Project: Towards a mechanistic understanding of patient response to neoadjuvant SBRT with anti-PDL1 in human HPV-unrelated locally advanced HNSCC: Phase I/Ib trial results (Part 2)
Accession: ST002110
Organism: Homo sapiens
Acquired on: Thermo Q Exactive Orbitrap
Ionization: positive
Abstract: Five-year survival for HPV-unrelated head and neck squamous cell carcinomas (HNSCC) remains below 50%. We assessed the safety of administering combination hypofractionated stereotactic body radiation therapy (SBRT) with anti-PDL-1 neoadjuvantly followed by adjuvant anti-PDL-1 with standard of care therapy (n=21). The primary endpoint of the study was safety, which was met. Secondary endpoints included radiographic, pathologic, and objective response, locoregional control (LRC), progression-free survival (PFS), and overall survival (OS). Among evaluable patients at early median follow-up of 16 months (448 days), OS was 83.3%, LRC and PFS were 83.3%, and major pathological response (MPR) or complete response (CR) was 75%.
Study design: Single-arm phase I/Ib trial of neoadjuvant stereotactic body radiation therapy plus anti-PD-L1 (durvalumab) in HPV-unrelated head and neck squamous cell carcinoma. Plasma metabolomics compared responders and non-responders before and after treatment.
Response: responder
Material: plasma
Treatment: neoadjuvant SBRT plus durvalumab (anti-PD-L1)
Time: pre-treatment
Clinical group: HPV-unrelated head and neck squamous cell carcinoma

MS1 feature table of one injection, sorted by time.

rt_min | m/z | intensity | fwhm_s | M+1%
1.83 | 175.954 | 2.3e5 | 3 | -
1.83 | 172.956 | 2.3e5 | 3 | -
1.83 | 346.009 | 2.0e5 | 4 | -
1.83 | 217.979 | 1.9e5 | 2 | -
1.83 | 110.522 | 1.9e5 | 2 | -
1.83 | 140.996 | 1.7e5 | 3 | -
1.83 | 213.982 | 1.6e5 | 3 | -
1.83 | 178.990 | 1.5e5 | 3 | -
1.83 | 464.191 | 1.4e5 | 2 | -
1.83 | 218.978 | 1.4e5 | 3 | -
1.83 | 138.995 | 1.4e5 | 3 | -
1.83 | 176.953 | 1.4e5 | 3 | -
1.83 | 291.179 | 1.3e5 | 1 | -
1.83 | 313.162 | 1.3e5 | 2 | -
1.83 | 143.981 | 1.2e5 | 3 | -
1.83 | 228.007 | 1.1e5 | 4 | -
1.83 | 271.153 | 1.1e5 | 3 | -
1.83 | 194.975 | 1.0e5 | 3 | -
1.83 | 150.996 | 1.0e5 | 4 | -
1.83 | 160.983 | 9.9e4 | 4 | -
1.83 | 224.011 | 9.4e4 | 3 | -
1.83 | 119.089 | 8.0e4 | 2 | -
1.83 | 674.833 | 7.4e4 | 3 | -
1.83 | 177.951 | 6.8e4 | 3 | -
1.83 | 195.122 | 5.9e4 | 3 | -
1.83 | 182.012 | 5.6e4 | 2 | -
1.83 | 109.101 | 5.5e4 | 7 | -
1.83 | 113.017 | 3.4e5 | 4 | -
1.83 | 124.087 | 2.9e5 | 7 | -
1.83 | 74.096 | 2.7e5 | 11 | -
1.83 | 190.979 | 2.6e5 | 3 | -
1.83 | 158.117 | 2.6e5 | 1 | -
1.83 | 89.507 | 2.5e5 | 5 | -
1.83 | 94.045 | 2.5e5 | 9 | -
1.83 | 302.232 | 2.3e5 | 2 | -
1.83 | 259.117 | 1.8e5 | 2 | -
1.83 | 91.504 | 1.6e5 | 4 | -
1.83 | 207.017 | 1.6e5 | 7 | -
1.83 | 181.988 | 1.6e5 | 3 | -
1.83 | 200.070 | 1.6e5 | 3 | -
1.83 | 181.086 | 1.6e5 | 2 | -
1.83 | 88.112 | 1.5e5 | 5 | -
1.83 | 109.022 | 1.4e5 | 4 | -
1.83 | 98.013 | 1.4e5 | 4 | -
1.83 | 356.264 | 1.1e5 | 2 | -
1.83 | 150.128 | 1.1e5 | 8 | -
1.83 | 137.096 | 1.1e5 | 3 | -
1.83 | 130.522 | 1.0e5 | 3 | -
1.83 | 718.279 | 8.9e4 | 2 | -
1.83 | 209.013 | 8.7e4 | 7 | -
1.83 | 546.354 | 8.3e4 | 6 | -
1.83 | 113.071 | 7.6e4 | 7 | -
1.83 | 98.961 | 7.5e4 | 6 | -
1.83 | 165.983 | 7.0e4 | 2 | -
1.83 | 125.096 | 6.9e4 | 6 | -
1.83 | 164.136 | 6.6e4 | 2 | -
1.83 | 102.509 | 6.5e4 | 2 | -
1.83 | 122.096 | 6.3e4 | 7 | -
1.83 | 186.987 | 6.0e4 | 2 | -
1.83 | 115.015 | 5.5e4 | 4 | -
1.84 | 85.065 | 2.0e5 | 3 | -
1.84 | 69.069 | 1.8e5 | 3 | -
1.84 | 214.143 | 1.5e5 | 2 | -
1.84 | 400.289 | 1.5e5 | 1 | -
1.84 | 444.316 | 1.3e5 | 1 | -
1.84 | 251.185 | 1.3e5 | 2 | -
1.84 | 81.070 | 1.1e5 | 5 | -
1.84 | 225.112 | 1.1e5 | 4 | -
1.84 | 488.342 | 1.1e5 | 2 | -
1.84 | 193.122 | 8.6e4 | 3 | -
1.84 | 532.368 | 8.1e4 | 1 | -
1.84 | 429.292 | 6.4e4 | 2 | -
1.84 | 133.530 | 6.1e4 | 2 | -
1.84 | 185.059 | 2.2e5 | 2 | -
1.84 | 202.216 | 1.5e5 | 1 | -
1.84 | 287.033 | 1.4e5 | 2 | -
1.84 | 334.077 | 1.1e5 | 2 | -
1.84 | 177.054 | 1.0e5 | 2 | -
1.84 | 327.076 | 9.3e4 | 2 | -
1.84 | 576.395 | 7.0e4 | 1 | -
1.84 | 326.032 | 7.0e4 | 2 | -
1.84 | 90.055 | 6.9e4 | 7 | -
1.84 | 149.096 | 5.9e4 | 5 | -
1.84 | 143.107 | 5.2e4 | 3 | -
1.85 | 137.132 | 3.8e5 | 2 | -
1.85 | 482.295 | 3.1e5 | 1 | -
1.85 | 514.185 | 2.8e5 | 1 | -
1.85 | 244.011 | 2.6e5 | 2 | -
1.85 | 560.305 | 2.4e5 | 2 | -
1.85 | 186.059 | 2.4e5 | 2 | -
1.85 | 186.558 | 2.3e5 | 2 | -
1.85 | 513.247 | 2.3e5 | 1 | -
1.85 | 165.091 | 1.9e5 | 2 | -
1.85 | 153.138 | 1.8e5 | 8 | -
1.85 | 471.276 | 1.7e5 | 1 | -
1.85 | 252.112 | 1.7e5 | 1 | -
1.85 | 336.077 | 1.5e5 | 2 | -
1.85 | 123.117 | 1.5e5 | 2 | -
1.85 | 166.045 | 1.5e5 | 2 | -
1.85 | 146.117 | 1.4e5 | 2 | -
